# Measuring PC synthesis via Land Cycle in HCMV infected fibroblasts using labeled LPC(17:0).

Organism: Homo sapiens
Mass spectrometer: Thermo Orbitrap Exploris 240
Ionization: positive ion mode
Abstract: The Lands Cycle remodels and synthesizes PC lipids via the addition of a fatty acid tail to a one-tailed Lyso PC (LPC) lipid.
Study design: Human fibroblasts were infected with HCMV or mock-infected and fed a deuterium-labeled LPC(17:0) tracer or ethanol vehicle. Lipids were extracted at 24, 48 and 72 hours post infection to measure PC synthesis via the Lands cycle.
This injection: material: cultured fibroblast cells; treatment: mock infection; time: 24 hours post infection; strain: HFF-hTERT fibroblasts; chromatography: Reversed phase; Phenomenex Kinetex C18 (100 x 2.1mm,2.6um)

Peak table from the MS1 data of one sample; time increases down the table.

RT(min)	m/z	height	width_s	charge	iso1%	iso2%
7.61	970.7180	4.6e5	3	-	-	-
7.61	763.5303	3.2e5	5	-	-	-
7.61	750.6015	3.1e5	13	-	-	-
7.62	800.6057	6.3e5	18	-	-	-
7.62	908.6328	4.5e5	3	-	-	-
7.62	843.5924	4.4e5	16	-	-	-
7.64	792.5648	5.7e5	10	-	-	-
7.64	268.2997	5.6e5	4	-	-	-
7.65	676.5270	5.0e5	6	-	-	-
7.65	785.0841	4.6e5	6	-	-	-
7.65	804.5499	3.2e5	10	-	-	-
7.65	815.5607	3.2e5	9	-	-	-
7.65	1573.1970	3.1e5	6	-	-	-
7.66	893.5589	6.0e5	13	1	60	-
7.66	870.5511	3.3e5	6	-	-	-
7.66	765.5612	3.2e5	10	-	-	-
7.68	866.5397	5.9e5	9	-	-	-
7.68	780.5894	5.8e5	15	-	-	-
7.68	624.6396	4.1e5	4	-	-	-
7.68	437.2727	2.9e5	8	-	-	-
7.68	839.5601	2.5e5	8	-	-	-
7.69	817.5908	5.4e5	9	-	-	-
7.69	900.5684	3.7e5	9	1	76	-
7.69	838.5320	3.2e5	5	-	-	-
7.70	561.5236	3.5e5	5	-	-	-
7.70	624.2358	2.7e5	16	-	-	-
7.70	705.5902	2.4e5	12	-	-	-
7.72	1151.8130	6.1e5	4	1	113	-
7.72	696.6127	4.9e5	6	-	-	-
7.72	641.5459	4.4e5	6	1	44	-
7.72	848.5552	4.2e5	12	1	80	-
7.72	848.6150	3.6e5	14	-	-	-
7.72	1405.0816	3.5e5	4	-	-	-
7.72	1488.1363	3.0e5	4	-	-	-
7.72	1235.9068	2.5e5	3	-	-	-
7.72	831.6335	2.1e5	8	-	-	-
7.73	764.5576	6.2e5	8	-	-	-
7.73	1116.7749	4.0e5	5	1	82	-
7.73	1172.7427	3.8e5	3	1	71	-
7.73	756.6339	3.1e5	4	-	-	-
7.73	841.5760	2.8e5	10	-	-	-
7.73	917.5587	2.7e5	10	-	-	-
7.73	1510.1188	2.5e5	6	1	81	-
7.74	818.5892	4.3e5	25	1	66	-
7.74	636.5923	3.2e5	6	-	-	-
7.74	235.1692	2.8e5	15	-	-	-
7.74	756.5894	2.8e5	14	-	-	-
7.74	740.4984	1.7e5	6	-	-	-
7.76	864.5704	3.8e5	14	-	-	-
7.76	705.5617	2.7e5	4	-	-	-
7.77	844.6052	5.1e5	23	-	-	-
7.77	826.6214	3.8e5	12	-	-	-
7.77	568.3629	2.0e5	12	-	-	-
7.77	419.2428	1.9e5	24	-	-	-
7.77	863.5585	1.2e5	7	-	-	-
7.78	886.6305	3.1e5	13	-	-	-
7.78	804.6313	2.3e5	8	-	-	-
7.78	789.5446	1.6e5	9	-	-	-
7.80	834.5224	4.1e5	19	-	-	-
7.80	782.6495	3.5e5	7	1	69	-
7.80	865.5731	2.1e5	8	-	-	-
7.80	837.5448	2.1e5	31	-	-	-
7.81	1182.7846	2.3e5	5	-	-	-
7.81	773.5256	2.1e5	6	-	-	-
7.81	568.5658	1.8e5	4	-	-	-
7.82	820.5215	5.6e5	3	-	-	-
7.82	781.6183	3.1e5	10	-	-	-
7.82	866.5875	2.1e5	7	-	-	-
7.82	1161.8056	1.9e5	5	-	-	-
7.85	762.5405	1.9e5	3	-	-	-
7.86	569.4773	5.6e5	5	1	44	-
7.86	341.2686	2.5e5	7	-	-	-
7.86	611.5394	2.4e5	8	-	-	-
7.86	1154.9729	2.4e5	3	-	-	-
7.86	806.6045	1.9e5	10	-	-	-
7.88	814.5321	5.6e5	6	-	-	-
7.88	968.6994	5.1e5	4	1	91	-
7.88	1522.1164	4.7e5	4	1	73	43
7.88	1520.1021	3.7e5	5	-	-	-
7.88	601.5228	3.0e5	9	-	-	-
7.88	845.6083	2.9e5	18	-	-	-
7.88	1357.9128	2.5e5	3	-	-	-
7.88	1159.7865	2.4e5	3	-	-	-
7.88	1546.1138	1.9e5	6	-	-	-
7.88	572.4364	1.6e5	22	-	-	-
7.88	251.1641	1.5e5	8	-	-	-
7.89	1144.7677	6.3e5	4	1	64	-
7.89	1538.1120	5.9e5	4	1	87	-
7.89	588.5321	5.1e5	4	-	-	-
7.89	847.6884	3.8e5	5	1	58	-
7.89	790.5140	3.6e5	6	-	-	-
7.89	466.2587	2.9e5	15	-	-	-
7.89	502.4101	2.1e5	62	-	-	-
7.89	808.5244	2.0e5	7	1	69	-
7.89	806.6491	1.9e5	6	-	-	-
7.89	1293.8760	1.7e5	4	-	-	-
7.89	839.5607	1.2e5	6	-	-	-
7.90	784.5243	5.1e5	6	-	-	-
7.90	808.6646	5.1e5	5	1	50	-
7.90	830.6470	4.0e5	5	-	-	-
